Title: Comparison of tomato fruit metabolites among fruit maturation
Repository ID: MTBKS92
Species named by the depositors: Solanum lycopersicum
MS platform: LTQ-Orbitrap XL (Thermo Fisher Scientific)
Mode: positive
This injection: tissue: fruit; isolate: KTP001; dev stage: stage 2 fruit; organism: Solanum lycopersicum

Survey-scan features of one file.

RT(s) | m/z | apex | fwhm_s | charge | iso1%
1274 | 578.146 | 3.3e4 | 17 | - | -
1276 | 653.325 | 1.7e5 | 7 | 2 | 69
1276 | 670.416 | 8.8e4 | 11 | - | -
1276 | 916.490 | 7.7e4 | 11 | 1 | 32
1276 | 577.863 | 3.5e4 | 9 | - | -
1276 | 577.896 | 3.4e4 | 9 | - | -
1278 | 841.351 | 1.3e5 | 9 | 1 | 50
1278 | 327.056 | 8.5e4 | 13 | - | -
1278 | 634.395 | 4.5e4 | 9 | - | -
1278 | 190.050 | 4.4e4 | 9 | - | -
1278 | 577.929 | 4.4e4 | 12 | - | -
1278 | 578.022 | 4.2e4 | 12 | - | -
1278 | 198.491 | 3.8e4 | 18 | - | -
1278 | 577.850 | 3.7e4 | 10 | - | -
1278 | 190.068 | 3.6e4 | 13 | - | -
1278 | 190.040 | 3.4e4 | 11 | - | -
1279 | 327.061 | 6.5e4 | 32 | - | -
1279 | 190.053 | 5.2e4 | 24 | - | -
1279 | 190.046 | 5.2e4 | 15 | - | -
1279 | 578.119 | 5.1e4 | 10 | - | -
1279 | 578.088 | 5.1e4 | 12 | - | -
1279 | 190.060 | 4.9e4 | 19 | - | -
1281 | 487.166 | 2.6e5 | 12 | 1 | 20
1281 | 115.039 | 2.4e5 | 12 | - | -
1281 | 635.807 | 1.8e5 | 8 | 2 | 73
1281 | 442.180 | 1.8e5 | 8 | 3 | 66
1281 | 662.766 | 1.7e5 | 8 | 2 | 73
1281 | 473.754 | 1.7e5 | 8 | 2 | 50
1281 | 488.759 | 1.4e5 | 10 | 2 | 57
1281 | 657.789 | 1.0e5 | 12 | 2 | 60
1281 | 569.786 | 9.2e4 | 8 | 2 | 107
1281 | 199.292 | 8.5e4 | 19 | - | -
1281 | 133.050 | 7.4e4 | 8 | - | -
1281 | 662.262 | 5.5e4 | 7 | - | -
1281 | 223.060 | 5.5e4 | 13 | - | -
1281 | 818.413 | 5.0e4 | 17 | 2 | 75
1281 | 203.615 | 4.6e4 | 8 | - | -
1281 | 756.454 | 4.1e4 | 7 | - | -
1281 | 190.031 | 3.5e4 | 24 | - | -
1281 | 421.134 | 3.3e4 | 8 | - | -
1281 | 946.501 | 3.2e4 | 7 | - | -
1283 | 474.233 | 1.7e5 | 10 | 1 | 18
1283 | 619.208 | 1.7e5 | 10 | 1 | 26
1283 | 646.798 | 1.6e5 | 8 | 2 | 74
1283 | 677.783 | 1.5e5 | 8 | 2 | 64
1283 | 1271.109 | 1.4e5 | 7 | - | -
1283 | 191.143 | 1.4e5 | 13 | - | -
1283 | 976.511 | 1.3e5 | 12 | 1 | 40
1283 | 814.424 | 1.3e5 | 7 | - | -
1283 | 1108.554 | 1.1e5 | 10 | 1 | 47
1283 | 814.497 | 9.5e4 | 8 | - | -
1283 | 431.530 | 9.5e4 | 8 | 3 | 84
1283 | 407.733 | 9.4e4 | 10 | 2 | 46
1283 | 657.328 | 9.3e4 | 7 | - | -
1283 | 647.786 | 9.0e4 | 8 | 2 | 83
1283 | 574.374 | 7.4e4 | 12 | 1 | 43
1283 | 525.286 | 7.2e4 | 10 | 2 | 75
1283 | 289.092 | 6.8e4 | 12 | - | -
1283 | 670.788 | 6.8e4 | 12 | 2 | 83
1283 | 1101.696 | 6.3e4 | 20 | - | -
1283 | 872.922 | 6.2e4 | 10 | - | -
1283 | 815.487 | 5.8e4 | 7 | - | -
1283 | 271.081 | 5.7e4 | 12 | - | -
1283 | 235.175 | 5.5e4 | 22 | - | -
1283 | 190.056 | 5.4e4 | 24 | - | -
1283 | 190.063 | 4.7e4 | 28 | - | -
1283 | 277.092 | 4.6e4 | 8 | - | -
1283 | 578.161 | 4.3e4 | 15 | - | -
1283 | 190.069 | 4.3e4 | 28 | - | -
1283 | 190.038 | 4.3e4 | 24 | - | -
1283 | 190.077 | 3.9e4 | 26 | - | -
1283 | 190.080 | 3.7e4 | 26 | - | -
1283 | 578.014 | 3.5e4 | 19 | - | -
1283 | 190.034 | 3.5e4 | 19 | - | -
1283 | 190.083 | 3.4e4 | 30 | - | -
1283 | 382.838 | 3.3e4 | 10 | - | -
1284 | 209.154 | 1.0e5 | 15 | - | -
1284 | 421.186 | 9.3e4 | 12 | - | -
1284 | 199.295 | 8.8e4 | 24 | - | -
1284 | 327.070 | 6.9e4 | 32 | - | -
1284 | 578.060 | 6.6e4 | 10 | 3 | 55
1284 | 414.337 | 6.1e4 | 12 | - | -
1284 | 235.185 | 5.6e4 | 13 | - | -
1284 | 190.048 | 4.6e4 | 28 | - | -
1284 | 190.073 | 4.1e4 | 32 | - | -
1284 | 1032.537 | 4.1e4 | 12 | - | -
1284 | 190.041 | 4.0e4 | 26 | - | -
1284 | 577.993 | 3.9e4 | 17 | - | -
1284 | 494.738 | 3.7e4 | 10 | - | -
1284 | 578.183 | 3.7e4 | 19 | - | -
1284 | 190.087 | 3.7e4 | 26 | - | -
1284 | 755.428 | 3.2e4 | 12 | - | -
1284 | 190.025 | 3.2e4 | 17 | - | -
1286 | 198.496 | 3.4e4 | 22 | - | -
1286 | 578.378 | 3.3e4 | 16 | - | -
1288 | 273.076 | 5.8e4 | 15 | - | -
1291 | 578.305 | 5.0e4 | 12 | - | -
1291 | 525.778 | 3.6e4 | 16 | 2 | 55
1293 | 548.307 | 1.9e5 | 12 | 2 | 55
1293 | 612.411 | 1.9e5 | 9 | 1 | 31
1293 | 1068.559 | 1.0e5 | 12 | 1 | 69
1293 | 444.751 | 8.2e4 | 12 | 2 | 64
1293 | 459.756 | 4.6e4 | 9 | - | -
1293 | 578.171 | 4.4e4 | 17 | - | -
1293 | 578.194 | 3.5e4 | 19 | - | -
1295 | 543.296 | 1.1e5 | 11 | 2 | 44
1295 | 450.358 | 8.7e4 | 12 | 1 | 37
1295 | 378.730 | 5.9e4 | 11 | 2 | 39
1298 | 498.255 | 3.5e4 | 9 | - | -
1300 | 199.293 | 6.9e4 | 18 | - | -
1304 | 327.057 | 5.7e4 | 24 | - | -
1308 | 889.240 | 1.1e5 | 11 | 1 | 57
1308 | 677.282 | 6.3e4 | 13 | 1 | 62
1310 | 199.295 | 7.1e4 | 10 | - | -
1310 | 578.410 | 3.8e4 | 16 | - | -
1310 | 578.330 | 3.1e4 | 16 | - | -
1312 | 459.222 | 8.7e4 | 14 | - | -
1313 | 578.149 | 3.5e4 | 23 | - | -
1315 | 327.081 | 6.7e4 | 9 | - | -
1317 | 247.133 | 1.8e5 | 13 | 1 | 22
1317 | 265.143 | 9.7e4 | 13 | - | -
1318 | 468.270 | 7.2e4 | 9 | 2 | 43
1318 | 310.201 | 4.8e4 | 9 | - | -
1318 | 578.451 | 3.7e4 | 8 | - | -
1320 | 432.347 | 2.3e5 | 19 | - | -
1320 | 332.279 | 5.7e4 | 11 | 1 | 29
1320 | 235.186 | 4.1e4 | 15 | - | -
1321 | 756.453 | 6.4e4 | 12 | 1 | 44
1321 | 235.176 | 6.2e4 | 47 | - | -
1321 | 235.184 | 6.0e4 | 74 | - | -
1321 | 482.285 | 5.9e4 | 14 | 2 | 54
1321 | 470.747 | 3.3e4 | 11 | 2 | 56
1323 | 163.060 | 1.4e5 | 29 | - | -
1323 | 360.220 | 3.2e4 | 9 | - | -
1324 | 433.350 | 5.7e4 | 21 | - | -
1324 | 578.228 | 5.2e4 | 18 | - | -
1324 | 578.217 | 3.9e4 | 7 | - | -
1326 | 578.100 | 3.8e4 | 23 | - | -
1326 | 190.056 | 3.5e4 | 36 | - | -
1326 | 578.038 | 3.3e4 | 17 | - | -
1329 | 548.307 | 7.6e4 | 9 | 2 | 54
1329 | 327.055 | 4.2e4 | 13 | - | -
1331 | 534.291 | 1.8e5 | 12 | 2 | 75
1331 | 578.239 | 4.7e4 | 16 | - | -
1333 | 147.031 | 6.4e4 | 113 | - | -
1334 | 284.128 | 1.9e5 | 13 | 1 | 19
1334 | 130.526 | 3.8e4 | 25 | - | -
1334 | 578.070 | 3.6e4 | 25 | - | -
1334 | 578.159 | 3.4e4 | 13 | - | -
1334 | 578.172 | 3.3e4 | 23 | - | -
1334 | 115.039 | 3.1e4 | 20 | - | -
1336 | 325.113 | 2.2e5 | 29 | 1 | 13
1336 | 457.155 | 2.0e5 | 16 | 1 | 17
1336 | 199.298 | 6.0e4 | 29 | - | -
1336 | 1066.543 | 5.2e4 | 11 | 1 | 64
1336 | 259.081 | 4.1e4 | 11 | - | -
1338 | 542.288 | 2.5e5 | 11 | 2 | 60
1338 | 448.342 | 1.9e5 | 11 | 1 | 34
1340 | 670.416 | 9.5e4 | 11 | 1 | 45
1340 | 572.299 | 5.5e4 | 9 | 2 | 54
1340 | 556.304 | 3.2e4 | 9 | - | -
1344 | 781.329 | 1.0e5 | 17 | 1 | 44
1344 | 1106.538 | 3.3e4 | 9 | 1 | 80
1346 | 650.390 | 1.2e5 | 13 | 1 | 31
1346 | 327.069 | 5.0e4 | 21 | - | -
1346 | 578.374 | 3.4e4 | 11 | - | -
1348 | 199.299 | 6.0e4 | 19 | - | -
1351 | 179.107 | 3.7e4 | 93 | - | -
1351 | 578.249 | 3.4e4 | 28 | - | -
1351 | 578.118 | 3.4e4 | 13 | - | -
1353 | 652.406 | 9.0e4 | 24 | 1 | 47
1353 | 199.302 | 6.1e4 | 13 | - | -
1353 | 578.131 | 3.3e4 | 13 | - | -
1355 | 288.253 | 3.5e4 | 22 | - | -
1361 | 199.304 | 7.1e4 | 21 | - | -
1361 | 327.058 | 5.4e4 | 7 | - | -
1362 | 578.140 | 3.4e4 | 27 | - | -
1364 | 327.050 | 5.6e4 | 21 | - | -
1366 | 709.308 | 4.9e4 | 11 | 1 | 28
1366 | 578.085 | 4.8e4 | 21 | - | -
1366 | 578.130 | 4.0e4 | 19 | - | -
1366 | 552.234 | 3.3e4 | 9 | - | -
1370 | 334.222 | 4.7e4 | 93 | - | -
1374 | 578.046 | 4.4e4 | 50 | - | -
1375 | 235.176 | 5.6e4 | 8 | - | -
1375 | 327.068 | 4.9e4 | 11 | - | -
1377 | 951.480 | 5.3e4 | 13 | 1 | 45
1377 | 578.279 | 4.0e4 | 12 | - | -
1377 | 578.344 | 3.7e4 | 18 | - | -
1379 | 578.229 | 4.8e4 | 19 | - | -
1379 | 382.838 | 4.4e4 | 12 | 3 | 69
1380 | 577.310 | 1.7e5 | 10 | 2 | 61
1380 | 241.071 | 9.9e4 | 10 | - | -
1380 | 814.458 | 9.4e4 | 12 | 1 | 50
1380 | 199.306 | 7.6e4 | 11 | - | -
1380 | 946.501 | 7.0e4 | 12 | 1 | 38
1380 | 554.780 | 5.2e4 | 7 | 2 | 55
1380 | 392.727 | 4.6e4 | 10 | - | -
1380 | 578.178 | 4.4e4 | 28 | - | -
1380 | 578.269 | 4.1e4 | 27 | - | -
